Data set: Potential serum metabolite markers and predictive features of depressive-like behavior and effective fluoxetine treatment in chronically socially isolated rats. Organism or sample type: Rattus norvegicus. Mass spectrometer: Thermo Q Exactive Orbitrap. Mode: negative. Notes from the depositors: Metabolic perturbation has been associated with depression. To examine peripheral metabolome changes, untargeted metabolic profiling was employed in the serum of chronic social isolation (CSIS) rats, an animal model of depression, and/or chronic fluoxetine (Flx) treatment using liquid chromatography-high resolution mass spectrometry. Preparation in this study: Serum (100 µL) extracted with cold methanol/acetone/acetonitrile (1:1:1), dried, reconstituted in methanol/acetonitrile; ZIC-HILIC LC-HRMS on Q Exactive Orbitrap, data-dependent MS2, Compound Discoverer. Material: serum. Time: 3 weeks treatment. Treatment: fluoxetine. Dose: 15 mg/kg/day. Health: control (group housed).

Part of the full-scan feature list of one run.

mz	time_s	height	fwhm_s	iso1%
188.9871	813	3.3e4	17	-
70.1474	813	2.4e4	13	-
78.9594	813	2.1e4	27	-
160.8979	813	2.0e4	83	-
94.9257	813	1.6e4	57	-
145.9428	813	1.4e4	64	-
121.9453	813	1.3e4	30	-
187.0731	813	1.0e4	20	-
116.9085	816	1.4e5	47	-
641.7937	816	7.8e4	17	78
70.0915	816	5.9e4	13	-
352.8535	816	3.6e4	17	-
652.7846	816	2.8e4	17	-
657.7621	816	2.2e4	20	-
126.8823	816	1.6e4	34	-
128.8794	816	1.4e4	33	-
94.9815	816	1.3e4	37	-
170.8718	816	1.3e4	44	-
233.9305	816	8.6e3	37	-
126.9372	819	3.9e5	50	-
307.1147	819	3.2e4	17	-
724.8375	819	1.7e4	17	78
187.0087	819	1.5e4	90	-
75.0090	822	4.4e5	27	-
129.0570	822	2.8e5	17	-
83.0255	822	8.5e4	119	-
110.9866	822	5.7e4	47	-
786.3526	822	4.3e4	13	92
89.0040	822	2.8e4	20	-
162.8950	822	2.2e4	77	-
244.0939	822	2.0e4	17	-
323.1459	822	1.4e4	13	-
127.0049	822	1.2e4	126	-
340.9599	822	1.0e4	37	-
306.9190	822	9.2e3	37	-
197.0228	822	8.5e3	40	-
61.9883	826	4.3e5	90	-
91.0293	826	2.3e5	47	-
146.9671	826	2.3e5	50	-
118.0524	826	2.0e5	20	-
